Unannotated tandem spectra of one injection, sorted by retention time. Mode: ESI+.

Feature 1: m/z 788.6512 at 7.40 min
231.193 999
311.295 765
778.486 655
786.002 593
233.177 531
173.154 500
151.081 468
777.506 437
619.238 422
251.238 406
491.363 406
235.149 390
289.239 390
662.112 390
213.120 375
283.176 375
107.086 359
701.958 359
777.767 359
175.132 343
337.104 328
529.349 328
575.803 328
744.450 328
771.593 328
115.111 312
124.995 312
190.048 312
271.031 312
273.199 312
384.316 312
419.213 312
111.042 297
232.198 297
288.170 297
291.185 297

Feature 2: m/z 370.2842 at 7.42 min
273.279 999
368.132 899
141.165 859
211.234 500
229.130 439
149.135 419
127.150 400
145.103 400
179.105 400
368.422 400
213.161 380
311.313 380
291.315 260

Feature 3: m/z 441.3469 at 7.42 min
239.242 999
185.083 888
399.198 888
146.999 693
120.079 666
227.067 666
111.043 638
163.140 638
201.158 611
318.195 611
130.980 583
143.089 555
146.089 555
427.328 555
99.079 527
155.086 527
193.100 527
281.286 527
376.325 527
385.355 527

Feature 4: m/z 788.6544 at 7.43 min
173.154 999
231.197 551
771.594 448
233.169 439
459.339 431
457.331 405
289.241 388
175.131 345
311.294 327
571.427 293
463.301 284
777.473 284
777.991 276
328.326 258
312.300 241
772.558 241
785.999 241
612.519 233
350.309 224
393.213 215
405.314 215
772.598 215
117.092 207
503.271 207
232.187 198
243.130 198
250.142 198
273.173 198
398.329 198
537.509 198
786.574 198
177.146 189
212.135 189
524.361 189
786.497 189
115.108 181

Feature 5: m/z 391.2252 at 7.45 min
251.046 999
389.392 131
252.051 117
295.261 113
149.024 93
388.395 77
350.299 73
152.060 71
269.055 69
153.068 55
175.012 53
145.096 51
285.281 51
328.307 51
371.295 51
133.089 49
264.043 49
278.220 47
165.079 44
351.305 44
129.013 42
141.025 42
225.151 42
245.227 42
251.219 42
357.804 42

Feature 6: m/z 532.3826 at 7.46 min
435.368 999
452.395 577
141.112 348
309.278 324
436.373 271
310.286 197
453.402 162
525.320 158
437.376 141
239.154 123
171.113 106
285.164 88
513.372 88
133.087 84
177.113 84
318.181 84
247.239 81
260.149 81
167.069 77
250.145 77
251.054 77
272.936 77
273.255 77
376.195 77
435.225 77
510.312 77
125.096 74
227.925 74
244.157 74
298.683 74
431.196 74
169.075 70
263.152 70
312.286 70
321.235 70
333.867 70

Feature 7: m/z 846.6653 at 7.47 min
283.262 999
284.267 193
829.590 94
311.301 91
579.415 75
844.593 70
509.064 60
603.478 55
274.825 53
344.220 53
415.302 53
131.014 51
221.130 51
355.251 51
827.045 51
829.809 51
177.104 48
425.276 48
448.495 48
467.265 48
529.363 48
547.246 48
573.349 48
831.522 48
92.030 46
191.080 46
249.103 46
287.014 46
547.339 46
698.134 46
785.359 46
830.609 43
843.609 43
543.297 41
595.322 39
809.397 39

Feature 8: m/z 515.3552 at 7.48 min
435.367 999
177.093 257
515.357 223
436.372 219
133.087 171
239.150 167
437.373 105
105.034 96
141.111 92
240.150 88
391.343 75
285.279 60
178.100 58
242.266 58
316.283 56
232.129 51
482.357 51
135.104 49
322.323 49
402.881 49
479.514 49
239.236 47
300.276 47
310.291 47
151.096 45
197.231 45
267.206 45
311.261 45
512.889 45
207.003 43
224.120 43
241.159 43
241.248 43
266.264 43
386.182 43
386.213 43

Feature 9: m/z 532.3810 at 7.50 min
435.367 999
452.394 420
309.281 334
436.371 195
141.113 178
437.373 121
453.394 96
177.115 77
239.149 70
457.349 68
221.137 55
310.285 53
529.679 52
197.772 41
420.219 40
134.091 37
124.990 36
311.290 36
155.096 34
285.281 34
313.279 34
367.183 34
515.331 34
142.103 33
190.120 33
210.121 33
223.056 33
246.140 33
259.924 33
314.264 33
322.240 33
529.354 33
173.126 31
285.070 31
442.352 31
450.177 31

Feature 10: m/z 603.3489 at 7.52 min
483.362 999
441.327 576
239.086 505
601.412 400
524.450 364
348.267 353
131.092 306
398.373 294
523.351 294
153.087 282
573.020 282
107.011 259
203.090 259
241.104 259
411.349 259
91.054 247
137.063 247
142.939 247
487.330 247
554.277 247
221.130 235
291.192 235
469.336 235
124.117 223
185.078 223
195.061 223
241.165 223
261.256 223
365.140 223
397.262 223
397.742 223
405.067 223
566.083 223
442.322 212
559.280 212
455.319 200

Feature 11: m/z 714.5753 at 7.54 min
283.263 999
284.265 177
177.112 130
698.510 106
697.505 104
711.501 104
221.135 93
112.086 91
133.087 87
619.488 85
377.201 81
712.004 79
225.257 75
239.147 73
177.092 71
496.413 71
141.115 69
321.730 67
713.014 67
265.161 65
578.304 65
311.289 63
382.277 59
712.508 59
387.797 53
703.502 53
337.105 51
149.021 49
235.204 49
639.346 49
213.176 47
705.518 47
168.101 45
215.081 45
312.293 45
385.807 45

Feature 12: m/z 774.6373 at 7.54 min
757.567 999
677.483 721
771.490 557
758.572 508
772.504 475
772.456 442
300.300 409
516.813 409
530.310 409
558.286 409
303.256 393
313.105 393
217.183 377
720.014 377
115.074 360
215.128 360
458.308 360
493.282 344
603.273 344
750.378 344
141.112 327
173.103 327
233.153 327
419.250 327
598.307 327
651.397 327
756.747 327
177.104 311
224.102 311
395.264 311
405.227 311
660.481 311
757.004 311
227.208 295
299.295 295
337.112 295

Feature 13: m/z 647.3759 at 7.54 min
527.391 999
239.084 567
195.058 522
528.396 477
142.940 443
265.102 375
213.112 363
543.383 340
567.390 306
645.420 306
115.954 295
222.142 295
271.175 295
383.911 295
133.089 272
365.137 272
413.287 272
500.234 272
108.011 261
124.079 261
155.066 261
324.170 261
260.241 250
173.079 238
183.096 238
254.136 238
259.111 238
268.260 238
337.104 238
567.451 238
627.463 238
143.034 227
249.891 227
309.272 227
349.214 227
378.802 227

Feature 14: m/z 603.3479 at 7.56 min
523.425 999
524.440 821
185.083 535
601.391 523
435.306 464
199.096 452
499.363 440
525.419 392
483.366 369
268.725 357
330.307 345
365.133 333
469.365 333
441.326 321
523.358 321
215.140 309
143.063 297
186.121 297
233.182 297
257.073 286
97.063 274
177.107 274
197.110 274
245.180 274
263.149 274
298.250 274
309.268 274
327.203 274
351.290 274
455.335 274
478.261 274
601.243 274
168.101 262
195.066 262
294.847 262
484.374 262

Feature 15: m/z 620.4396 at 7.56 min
540.446 999
541.455 354
523.419 243
545.400 146
524.424 135
428.286 99
177.109 75
479.392 71
345.154 67
367.256 62
207.118 54
289.332 54
545.754 54
97.063 52
234.144 52
239.135 52
421.827 52
570.353 52
155.096 49
235.176 49
525.434 49
149.021 45
225.160 45
249.991 45
278.920 45
363.907 45
617.937 45
102.068 43
309.282 43
322.319 43
337.094 43
409.324 43
542.458 43
569.390 43
285.274 41
321.103 41

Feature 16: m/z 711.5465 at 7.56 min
283.262 999
337.101 827
133.087 534
708.472 316
366.144 264
102.067 230
613.517 230
695.462 224
284.265 195
487.312 195
232.128 189
525.365 184
708.352 149
545.410 144
253.161 138
589.431 138
144.073 132
287.142 132
435.268 132
483.265 132
543.334 132
657.480 132
189.107 126
201.130 126
219.118 126
227.126 126
413.178 126
493.348 126
496.262 126
523.397 126
666.437 126
203.069 121
249.156 121
418.241 121
666.488 121
672.615 121

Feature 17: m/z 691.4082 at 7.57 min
571.419 999
689.489 799
572.422 436
680.974 283
683.452 193
671.502 181
195.060 146
590.431 142
687.543 138
221.141 134
133.086 130
360.837 122
142.937 110
190.119 106
300.722 106
199.133 102
265.104 102
234.141 98
381.943 98
383.732 98
688.546 98
133.135 94
210.118 94
222.144 94
238.220 94
353.214 94
686.109 94
137.132 90
265.155 90
341.771 90
399.246 90
439.426 90
476.332 90
510.806 90
272.155 87
342.269 87

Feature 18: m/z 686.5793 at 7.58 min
589.427 999
669.513 462
590.434 309
571.415 196
177.112 168
591.442 158
681.477 143
680.978 133
670.533 123
605.414 115
545.394 108
133.087 100
670.514 98
265.103 90
221.143 83
142.939 78
353.214 75
671.512 75
265.160 68
117.090 65
213.213 65
222.151 65
377.218 65
589.354 65
252.165 63
267.156 63
307.216 63
407.796 63
459.285 63
634.409 63
225.255 60
296.289 60
533.428 60
587.408 60
287.131 58
441.282 58

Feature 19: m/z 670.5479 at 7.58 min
589.430 999
283.267 263
590.431 200
667.976 153
668.475 153
667.480 142
658.958 124
221.141 110
545.402 98
660.478 83
284.268 82
327.191 69
659.470 69
661.949 67
200.170 57
661.437 55
669.019 53
177.112 51
258.183 48
501.364 48
188.104 46
549.322 46
586.500 46
164.102 44
295.696 44
283.153 43
406.757 43
546.412 43
631.343 43
95.087 41
167.182 41
199.099 41
199.125 41
255.228 41
276.155 41
311.302 41

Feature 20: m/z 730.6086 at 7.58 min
633.455 999
634.460 470
615.441 158
635.464 99
227.129 93
695.462 93
713.542 93
299.825 88
381.193 88
413.194 88
397.227 82
237.024 76
728.460 73
309.167 70
145.015 64
209.157 64
347.240 64
604.089 64
612.892 64
628.501 64
697.460 64
109.100 61
309.226 61
345.131 61
538.362 61
709.918 61
712.012 61
210.118 58
239.086 58
415.241 58
696.511 58
227.052 55
269.156 55
283.267 55
338.117 55
402.239 55

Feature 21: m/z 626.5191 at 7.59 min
545.402 999
283.262 762
546.406 349
609.457 124
547.408 103
610.459 85
284.271 64
177.110 54
416.348 44
127.109 38
222.192 38
549.425 36
175.136 34
272.152 34
221.154 33
133.089 31
256.165 31
297.282 31
427.258 31
524.238 31
281.143 30
293.227 30
294.199 30
419.225 30
581.384 30
249.162 29
273.143 29
415.266 29
529.413 29
576.380 29
127.051 27
232.143 27
265.165 27
345.172 27
365.156 27
267.164 24

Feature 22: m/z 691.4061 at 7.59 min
571.419 999
572.419 414
590.433 185
689.496 175
591.443 156
680.970 144
309.129 142
239.086 131
611.479 131
265.104 114
283.107 108
527.391 108
142.939 104
587.410 98
133.085 89
177.113 89
391.277 87
687.536 85
243.121 79
681.485 79
195.060 75
288.156 75
313.315 75
611.423 75
199.122 71
573.420 71
671.526 69
241.255 65
328.765 65
337.102 65
193.043 64
432.977 60
435.301 60
670.512 58
686.458 58
688.541 58

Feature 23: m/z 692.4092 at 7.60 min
571.417 999
572.420 256
573.423 168
239.086 121
287.143 121
265.101 118
142.938 116
689.483 108
283.111 102
689.996 90
151.031 85
391.277 69
195.057 66
690.503 64
221.076 60
133.087 57
243.120 57
587.413 55
331.174 53
303.224 50
258.190 47
398.265 46
589.433 46
660.946 46
284.113 44
614.517 44
680.980 44
211.047 42
244.123 42
269.711 42
384.227 42
264.240 41
407.291 41
309.184 39
680.356 39
309.124 38

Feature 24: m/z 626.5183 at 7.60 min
545.403 999
283.263 587
546.404 319
133.086 169
623.380 143
284.266 140
610.456 105
611.467 97
609.456 78
163.125 67
305.077 67
228.135 64
117.092 62
271.143 59
227.208 55
624.447 55
175.128 52
183.099 52
317.168 52
368.316 52
128.961 50
161.115 50
287.138 50
387.349 50
464.410 50
482.362 50
543.152 50
591.436 50
592.423 50
295.940 48
309.356 48
329.187 48
576.438 48
624.901 48
137.133 45
235.124 45

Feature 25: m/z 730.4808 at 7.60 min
633.454 999
634.457 236
635.463 60
615.444 44
337.104 24

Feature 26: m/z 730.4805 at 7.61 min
633.455 999
634.459 292
615.446 51
635.460 49
636.467 38
649.428 27
337.102 23

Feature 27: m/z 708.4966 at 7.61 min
628.500 999
629.503 365
633.451 202
630.493 151
611.474 128
705.473 62
612.483 50
365.137 45
115.055 41
285.279 41
305.108 39
416.275 38
221.136 36
227.106 36
297.300 36
117.085 35
328.134 35
337.189 35
479.231 35
625.454 35
165.089 33
254.088 33
330.010 33
343.177 33
523.378 33
706.488 33
124.951 32
149.133 32
189.105 32
206.080 32
212.068 32
259.139 32
267.189 32
293.197 32
329.302 32
484.350 32

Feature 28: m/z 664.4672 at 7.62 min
584.473 999
585.478 401
589.428 325
567.447 289
586.470 100
658.963 85
587.487 83
285.278 70
568.442 70
296.296 55
315.237 55
121.068 51
177.112 51
645.403 51
97.059 49
205.064 49
209.079 49
233.180 49
297.745 49
245.130 47
285.171 47
581.369 47
96.088 45
99.055 45
137.096 45
408.323 45
655.982 45
154.053 42
241.088 42
300.234 42
327.199 42
341.775 42
485.361 42
589.890 42
598.453 42
632.083 42

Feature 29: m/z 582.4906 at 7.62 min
283.263 999
284.266 376
565.428 332
580.379 190
566.432 186
177.114 157
97.102 150
133.085 146
285.272 131
579.385 109
167.077 91
314.285 91
323.161 87
395.331 87
417.420 87
531.840 87
567.439 87
97.063 84
113.135 84
178.114 84
232.125 84
461.929 84
534.328 84
547.385 84
125.097 80
163.148 80
265.162 80
271.208 80
334.205 80
371.227 80
545.875 80
562.514 80
108.083 77
122.087 77
157.083 77
280.253 77

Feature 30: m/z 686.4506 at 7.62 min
589.428 999
590.433 549
592.440 78
591.447 70
606.398 70
611.470 70
684.491 62
683.526 57
389.227 55
310.858 53
518.355 53
571.422 53
173.131 51
315.167 51
112.114 49
206.089 49
319.221 49
588.650 49
621.442 49
123.041 47
197.102 47
347.247 47
449.325 47
473.309 47
189.035 45
271.257 45
333.170 45
369.194 45
320.177 42
379.308 42
389.145 42
545.410 42
548.386 42
633.468 42
637.418 42
669.397 42

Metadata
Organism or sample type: Homo sapiens
Mass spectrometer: maXis
Preparation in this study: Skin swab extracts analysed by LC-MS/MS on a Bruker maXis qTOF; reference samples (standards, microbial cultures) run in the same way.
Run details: material: skin swab
Dataset: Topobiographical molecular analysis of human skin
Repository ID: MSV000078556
